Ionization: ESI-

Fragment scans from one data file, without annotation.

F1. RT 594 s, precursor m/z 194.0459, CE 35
strong (>30%): 150.008
medium (5-30%): 150.953

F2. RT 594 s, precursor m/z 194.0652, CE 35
strong (>30%): 149.985

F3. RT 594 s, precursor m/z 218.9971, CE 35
strong (>30%): 203.929
medium (5-30%): 204.943

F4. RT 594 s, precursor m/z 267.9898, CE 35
strong (>30%): 164.035
medium (5-30%): 165.038 204.027
weak (<5%): 223.986

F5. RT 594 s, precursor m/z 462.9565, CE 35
strong (>30%): 426.979
medium (5-30%): 160.842 263.103 287.022 343.139 347.012 358.975 368.000 406.025 427.982 443.997 444.919
weak (<5%): 175.024 270.828 287.056 287.902 382.990 385.035 391.003 399.129 417.026 425.950 427.947 444.998

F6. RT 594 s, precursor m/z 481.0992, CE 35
strong (>30%): 361.150 401.763 461.091
medium (5-30%): 212.002 216.909 232.874 299.889 301.886 305.067 305.102 343.839 358.841 360.797 360.816 360.836 382.978 392.096 394.093 400.809 422.087 423.050 424.051 435.964 436.103 436.851 437.102 462.095 463.982

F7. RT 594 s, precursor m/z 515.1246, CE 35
strong (>30%): 212.002 254.856 324.096
medium (5-30%): 193.035 213.005 216.909 230.012 250.847 270.828 302.114 325.099 339.086 339.166 395.033 395.949 414.863 416.755 417.141 434.991 447.186 447.221 469.020 470.018 485.105 496.204 496.958 497.207
weak (<5%): 394.910

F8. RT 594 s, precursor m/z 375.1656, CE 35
strong (>30%): 331.171 357.153
medium (5-30%): 113.035 157.029 175.042 193.054 199.117 313.159 315.139 332.175 358.156
weak (<5%): 129.032 155.123 271.145 299.142 307.885

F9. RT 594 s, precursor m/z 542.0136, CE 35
strong (>30%): 216.909 422.064
medium (5-30%): 238.891 367.103 422.102 423.066 461.700
weak (<5%): 193.050 238.878 276.000 302.114 369.082 372.120 390.130 444.075 445.171 451.013 462.706 496.957 497.063 522.939 523.940 524.012

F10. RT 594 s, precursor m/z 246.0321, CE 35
strong (>30%): 166.004

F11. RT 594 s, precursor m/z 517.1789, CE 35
strong (>30%): 396.787 499.167
medium (5-30%): 325.104 368.073 396.922 481.157 500.171
weak (<5%): 254.856 302.114 307.093 324.096 341.087 418.904 419.155 482.160

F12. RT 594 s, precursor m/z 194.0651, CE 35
strong (>30%): 150.011
medium (5-30%): 150.015
weak (<5%): 150.986

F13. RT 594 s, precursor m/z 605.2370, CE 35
strong (>30%): 302.114
medium (5-30%): 303.117 429.080

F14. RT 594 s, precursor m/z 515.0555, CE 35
strong (>30%): 246.033
medium (5-30%): 166.069 247.037

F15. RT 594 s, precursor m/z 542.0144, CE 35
strong (>30%): 216.909 367.103 422.064
medium (5-30%): 193.050 238.891 366.906 369.083 390.130 422.103 422.716 423.067 461.700 462.707 479.712 496.959 497.063 523.938 524.951
weak (<5%): 173.045 254.856 259.130 260.873 325.904 372.120 522.940 525.123

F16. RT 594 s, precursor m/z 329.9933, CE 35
strong (>30%): 266.025
medium (5-30%): 267.029
weak (<5%): 263.130 283.098

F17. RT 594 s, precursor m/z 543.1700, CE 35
strong (>30%): 390.164 422.138
medium (5-30%): 372.151 391.167 423.142 424.155 456.129 525.157
weak (<5%): 373.155 404.126 425.158

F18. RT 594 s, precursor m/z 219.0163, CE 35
strong (>30%): 203.991
medium (5-30%): 79.963 80.971 139.052
weak (<5%): 204.995

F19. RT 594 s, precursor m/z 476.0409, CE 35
strong (>30%): 246.033
medium (5-30%): 166.069 247.037 301.102
weak (<5%): 395.973

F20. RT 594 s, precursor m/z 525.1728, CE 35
strong (>30%): 349.124
medium (5-30%): 175.040 350.127
weak (<5%): 349.057

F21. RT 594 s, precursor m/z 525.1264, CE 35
strong (>30%): 260.873 349.093 463.738
medium (5-30%): 175.025 294.974 350.097 405.080 405.176 445.728 457.758 479.053
weak (<5%): 243.135 259.130 348.953 389.770 404.801 427.122 478.959 489.059

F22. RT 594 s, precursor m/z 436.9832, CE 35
strong (>30%): 206.996
medium (5-30%): 208.000 392.889 406.124
weak (<5%): 271.043 299.103 378.177

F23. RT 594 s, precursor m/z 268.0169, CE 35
strong (>30%): 164.052
medium (5-30%): 165.055 204.048
weak (<5%): 224.010

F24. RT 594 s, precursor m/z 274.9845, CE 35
strong (>30%): 206.997
medium (5-30%): 208.000 231.915
weak (<5%): 194.046

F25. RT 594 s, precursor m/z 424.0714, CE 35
strong (>30%): 207.016
medium (5-30%): 194.063 208.019
weak (<5%): 150.069 175.040 195.067 249.157 334.970 365.178 388.004

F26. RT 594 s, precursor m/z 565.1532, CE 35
strong (>30%): 444.121
medium (5-30%): 394.134 412.147 445.125 446.137
weak (<5%): 389.117 413.150 447.100 447.141 478.113

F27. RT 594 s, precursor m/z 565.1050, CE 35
strong (>30%): 444.084
medium (5-30%): 394.101 412.112 445.087 446.100
weak (<5%): 413.116 447.062 447.103 478.072

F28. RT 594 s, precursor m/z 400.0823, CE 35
strong (>30%): 175.024 193.035 302.114 355.025 373.036 381.177
medium (5-30%): 113.024 221.842 223.061 223.097 224.983 225.113 259.129 309.145 320.034 321.059 331.091 338.100 355.103 362.973 364.021 364.151 364.933 364.970 382.010 382.181 383.021 383.169

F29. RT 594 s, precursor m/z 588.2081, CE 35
strong (>30%): 263.103 302.114
medium (5-30%): 260.873 264.107 303.117 306.086 324.096 374.805 489.847 570.200
weak (<5%): 216.909 245.093 247.839 262.869 284.103 305.033 325.099 396.140 396.788 405.035 409.005 412.953 490.735 490.933 542.962 569.963 570.885

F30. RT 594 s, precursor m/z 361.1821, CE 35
strong (>30%): 113.032 185.133 285.159 317.050 343.169
medium (5-30%): 157.026 175.038 210.040 243.144 255.145 271.040 275.119 301.155 315.069 317.130 318.058 333.046 344.172
weak (<5%): 109.073 186.136 193.051 219.015 222.894 241.140 286.162 303.098 316.042 324.951

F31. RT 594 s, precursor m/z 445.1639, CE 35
strong (>30%): 175.038 269.115 402.154
medium (5-30%): 270.119 328.086 354.137 355.141 384.141 403.157 412.148 427.152
weak (<5%): 176.041 221.860 226.105 325.108 326.070 340.147 366.138 368.154 370.180 371.099 377.177 381.145 385.145 399.051 399.132 400.131 401.130

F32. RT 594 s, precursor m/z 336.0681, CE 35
strong (>30%): 256.111
medium (5-30%): 257.114 267.989
weak (<5%): 271.942

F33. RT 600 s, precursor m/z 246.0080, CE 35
strong (>30%): 166.019
weak (<5%): 166.994

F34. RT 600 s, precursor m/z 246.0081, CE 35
strong (>30%): 166.041
weak (<5%): 166.920

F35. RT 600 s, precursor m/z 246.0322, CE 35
strong (>30%): 165.975
weak (<5%): 166.923 166.931

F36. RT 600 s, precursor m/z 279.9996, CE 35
strong (>30%): 145.061 222.040
medium (5-30%): 127.051 146.065 223.044 261.088
weak (<5%): 133.029 150.056 262.091 263.091

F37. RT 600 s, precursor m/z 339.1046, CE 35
strong (>30%): 113.035 163.056 175.041
medium (5-30%): 95.023 161.061 188.074 219.018 294.126
weak (<5%): 103.013 114.038 129.031 164.059 272.049 294.013 294.898 295.006 295.158 302.945 321.092

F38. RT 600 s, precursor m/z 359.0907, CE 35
strong (>30%): 279.100 342.004
medium (5-30%): 342.934

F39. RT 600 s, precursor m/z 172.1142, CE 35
strong (>30%): 130.099
weak (<5%): 131.103

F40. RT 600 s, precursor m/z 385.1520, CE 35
strong (>30%): 113.036 175.043 209.103
medium (5-30%): 210.107 246.032 282.062 316.920 366.999 367.139 371.033
weak (<5%): 116.941 137.075 147.097 191.090 193.055 248.985 316.886 316.961 323.145 339.001 340.043 348.937 367.951 368.144

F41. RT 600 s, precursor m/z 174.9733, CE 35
strong (>30%): 146.975

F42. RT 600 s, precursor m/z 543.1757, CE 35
strong (>30%): 390.169 422.144
medium (5-30%): 372.157 391.173 423.147 424.160 456.135 525.162
weak (<5%): 373.161 404.132 425.163

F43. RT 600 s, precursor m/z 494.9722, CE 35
strong (>30%): 374.805 396.787
medium (5-30%): 209.892 212.002 232.874 242.012 260.873 261.007 263.103 282.989 299.889 300.865 312.831 319.012 319.081 325.903 375.129 396.922 414.870 414.932 415.089 427.017 427.123 448.999 451.083 458.961 459.984 476.747

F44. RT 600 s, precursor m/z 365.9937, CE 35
strong (>30%): 246.033
medium (5-30%): 247.036 349.172
weak (<5%): 174.974 189.006 286.101 297.931 323.005 348.188

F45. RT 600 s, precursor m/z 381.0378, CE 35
strong (>30%): 363.026
medium (5-30%): 212.986 364.030
weak (<5%): 320.021

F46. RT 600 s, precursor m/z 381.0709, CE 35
strong (>30%): 363.058
medium (5-30%): 213.004 364.062
weak (<5%): 205.067 320.048

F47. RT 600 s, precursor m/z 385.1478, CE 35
strong (>30%): 113.032 175.038 209.099
medium (5-30%): 193.051 210.102 232.946 314.128 338.997 339.053 346.935 348.932 366.995 367.135
weak (<5%): 116.936 147.092 162.851 191.086 194.074 209.062 233.062 246.028 253.074 274.132 318.129 321.128 322.133 340.039 350.053

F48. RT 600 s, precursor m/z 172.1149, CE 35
strong (>30%): 130.062

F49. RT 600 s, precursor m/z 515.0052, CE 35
strong (>30%): 246.007
medium (5-30%): 166.050 247.011

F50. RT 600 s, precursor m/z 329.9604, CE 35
strong (>30%): 265.998
medium (5-30%): 267.001
weak (<5%): 263.103 283.070 286.108

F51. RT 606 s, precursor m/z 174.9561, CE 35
strong (>30%): 130.899
medium (5-30%): 146.924
